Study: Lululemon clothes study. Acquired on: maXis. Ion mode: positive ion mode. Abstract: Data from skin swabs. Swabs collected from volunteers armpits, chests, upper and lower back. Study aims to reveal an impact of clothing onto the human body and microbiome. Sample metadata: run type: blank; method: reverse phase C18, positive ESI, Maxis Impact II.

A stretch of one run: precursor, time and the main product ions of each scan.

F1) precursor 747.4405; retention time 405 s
strong (>30%): 445.231
medium (5-30%): 95.084 105.068 117.090 123.113 141.084 177.110 189.119 199.104 215.043 251.133 259.026 275.198 277.207 283.130 325.204 329.094 344.124 345.174 379.261 389.169 426.319 446.116 446.236 461.285 499.269 502.304 580.335 599.235 630.205 692.490 727.434 729.595 732.352 747.441
weak (<5%): 165.095

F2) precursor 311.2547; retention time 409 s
strong (>30%): 311.254
medium (5-30%): 83.088 85.111 139.987 160.075 163.149 174.020 179.178 197.181 201.042 211.151 219.134 239.238 248.248 254.074 275.248 289.113 291.278 293.171 293.280 295.182 297.239 309.335

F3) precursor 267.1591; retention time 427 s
strong (>30%): 267.155
medium (5-30%): 97.101 183.007 227.015

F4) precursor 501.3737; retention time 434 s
strong (>30%): 501.374
medium (5-30%): 109.070 109.093 115.071 135.115 164.114 167.066 189.119 208.117 209.107 210.125 212.072 227.129 233.120 251.121 271.209 283.167 285.185 312.112 321.323 325.208 353.302 355.278 356.288 413.939 438.753 440.452 460.691 463.169 465.314 467.341 482.389 485.275 499.291 499.321 499.378

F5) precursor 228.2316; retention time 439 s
strong (>30%): 228.234
medium (5-30%): 85.061 99.045 107.051 109.101 149.064 165.128 180.061 181.073 182.047 186.984 209.170 211.096 211.148
weak (<5%): 85.864 197.106

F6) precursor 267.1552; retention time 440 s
strong (>30%): 267.156
medium (5-30%): 111.082 111.122 133.085 167.102 231.148 249.146 250.131

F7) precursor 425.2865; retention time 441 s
strong (>30%): 425.287
medium (5-30%): 97.066 239.115 247.116 270.236 279.227 293.280 314.982 315.233 339.064 353.254 384.320 402.157 409.330 423.348
weak (<5%): 105.072 183.134 189.007 193.084 220.096 223.146 359.264 363.326 398.225 421.147 423.250 423.319

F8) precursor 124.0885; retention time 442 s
strong (>30%): 124.087
medium (5-30%): 107.051

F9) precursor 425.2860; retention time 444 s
strong (>30%): 425.288
weak (<5%): 109.064 127.063 184.071 192.031 199.150 200.865 225.225 231.136 245.155 249.109 249.250 251.042 263.247 267.147 276.105 276.284 298.962 312.035 313.271 314.856 323.831 363.433 364.143 382.305 385.227 391.187 395.445 400.255 407.314 422.706 423.189

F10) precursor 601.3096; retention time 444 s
strong (>30%): 315.096 601.312
medium (5-30%): 95.088 174.944 177.025 179.064 213.033 217.122 233.051 253.193 259.041 270.882 278.147 287.099 301.156 333.088 333.139 334.121 371.119 373.213 413.357 415.234 428.185 445.193 449.312 471.173 471.284 481.337 499.195 499.249 527.235 528.238 543.357 545.250 546.257 587.406

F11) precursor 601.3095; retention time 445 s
strong (>30%): 601.311
medium (5-30%): 125.099 179.062 191.072 233.184 237.010 241.050 245.111 249.190 259.041 260.044 310.215 315.098 316.104 343.114 345.157 371.126 372.129 375.733 413.276 439.375 441.327 443.190 444.235 489.185 499.246 527.241 528.234 558.176 565.398 581.455 583.401 583.444 598.408 598.456 598.522

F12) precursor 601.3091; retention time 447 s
strong (>30%): 601.312
medium (5-30%): 133.972 172.995 179.070 180.075 182.962 186.116 233.098 244.980 259.036 263.114 315.097 316.109 328.907 369.104 385.297 389.318 398.313 413.337 422.042 422.333 427.184 427.357 428.404 437.246 471.180 498.305 499.242 501.297 508.254 527.234 529.240 545.173 545.250 582.858 598.135

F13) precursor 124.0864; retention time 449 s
strong (>30%): 124.087
medium (5-30%): 107.082

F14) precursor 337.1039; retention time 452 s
strong (>30%): 337.104
medium (5-30%): 157.166 181.164 199.150 283.114 283.265 287.032 303.132 318.175 321.309 333.986 334.959 335.148 335.182 335.221 335.287
weak (<5%): 157.084 304.115 322.860

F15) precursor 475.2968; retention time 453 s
strong (>30%): 183.091 251.048 363.168 420.230
medium (5-30%): 193.018 215.187 221.152 233.032 237.127 250.932 252.050 261.254 262.107 269.190 307.113 307.154 308.086 309.119 367.152 373.086 382.188 409.306 413.341 419.234 421.241 421.912 437.382 451.188 451.738 455.309 456.266 457.325 459.346 472.383 473.309 475.299

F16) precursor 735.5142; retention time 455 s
strong (>30%): 417.314 420.305 541.687 735.512
medium (5-30%): 83.086 133.113 149.113 179.106 181.129 190.090 219.104 262.197 265.182 275.192 276.936 281.124 319.146 359.880 365.112 365.234 383.286 413.353 417.285 420.228 436.932 446.294 459.248 509.338 633.225 660.488 714.501 716.466 718.456 731.383 733.146 733.530

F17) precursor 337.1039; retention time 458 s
strong (>30%): 337.104
medium (5-30%): 121.104 299.226 335.165 335.253

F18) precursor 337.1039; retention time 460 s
strong (>30%): 111.120 337.108
medium (5-30%): 316.146 335.214

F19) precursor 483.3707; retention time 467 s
strong (>30%): 483.366
medium (5-30%): 98.106 107.084 125.095 151.148 161.135 167.046 171.103 177.113 189.112 201.127 218.144 225.159 227.127 227.235 233.190 265.137 285.169 319.096 373.036 385.320 410.196 418.287 443.299 445.739 467.319 480.677 480.808 481.328 481.380
weak (<5%): 76.043 112.028

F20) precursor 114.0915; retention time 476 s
strong (>30%): 114.092

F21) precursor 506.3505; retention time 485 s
strong (>30%): 121.100 195.092 241.972 249.086 256.259 281.141 284.295 293.109 337.083 380.321 381.219 395.040 418.058 468.206 481.708 488.801 503.358 503.419
medium (5-30%): 99.041

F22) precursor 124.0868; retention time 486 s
strong (>30%): 124.087
medium (5-30%): 123.074 123.094 123.113 124.039

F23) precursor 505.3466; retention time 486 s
strong (>30%): 505.348
medium (5-30%): 95.086 254.871 256.259 266.139 341.267 359.332 393.300 411.290 449.395 464.670 470.382 502.384 503.335
weak (<5%): 156.849 271.278

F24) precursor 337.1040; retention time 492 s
strong (>30%): 337.103
medium (5-30%): 259.861 273.019 298.309 319.192 321.198 335.217
weak (<5%): 93.068

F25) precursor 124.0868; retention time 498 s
strong (>30%): 124.088
medium (5-30%): 104.095

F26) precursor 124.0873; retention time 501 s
strong (>30%): 124.086
weak (<5%): 124.157

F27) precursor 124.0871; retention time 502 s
strong (>30%): 124.088
medium (5-30%): 123.687 124.052 124.478

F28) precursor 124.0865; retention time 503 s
strong (>30%): 124.086
medium (5-30%): 110.302

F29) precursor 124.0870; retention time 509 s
strong (>30%): 124.086
medium (5-30%): 123.063
weak (<5%): 124.474

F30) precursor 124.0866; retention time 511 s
strong (>30%): 124.089
medium (5-30%): 123.069 123.093 124.041

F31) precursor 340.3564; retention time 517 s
strong (>30%): 340.358
medium (5-30%): 88.074 121.096 172.116 270.315 321.106 323.029
weak (<5%): 169.104

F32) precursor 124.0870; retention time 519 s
strong (>30%): 123.090 124.087
medium (5-30%): 123.968 124.046
weak (<5%): 124.168

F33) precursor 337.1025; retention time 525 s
strong (>30%): 337.107
medium (5-30%): 151.104 279.264 288.785 319.081 319.294 321.316 335.188 335.224

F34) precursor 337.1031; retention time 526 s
strong (>30%): 337.106
medium (5-30%): 157.123 199.180 218.091 293.150 297.194 310.226
weak (<5%): 261.215

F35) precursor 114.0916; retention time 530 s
strong (>30%): 114.091
medium (5-30%): 113.028 113.696 114.146

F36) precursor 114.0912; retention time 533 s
strong (>30%): 114.092
medium (5-30%): 113.070 114.406

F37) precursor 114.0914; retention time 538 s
strong (>30%): 114.092
medium (5-30%): 114.036 114.112 114.172

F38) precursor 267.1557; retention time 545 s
strong (>30%): 267.154
medium (5-30%): 137.127 155.086 212.827 217.113

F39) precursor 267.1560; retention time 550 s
strong (>30%): 267.155
medium (5-30%): 96.046 115.071 153.122 199.098 205.123 265.140

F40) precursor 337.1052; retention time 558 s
strong (>30%): 337.105
medium (5-30%): 187.957 291.214 335.174
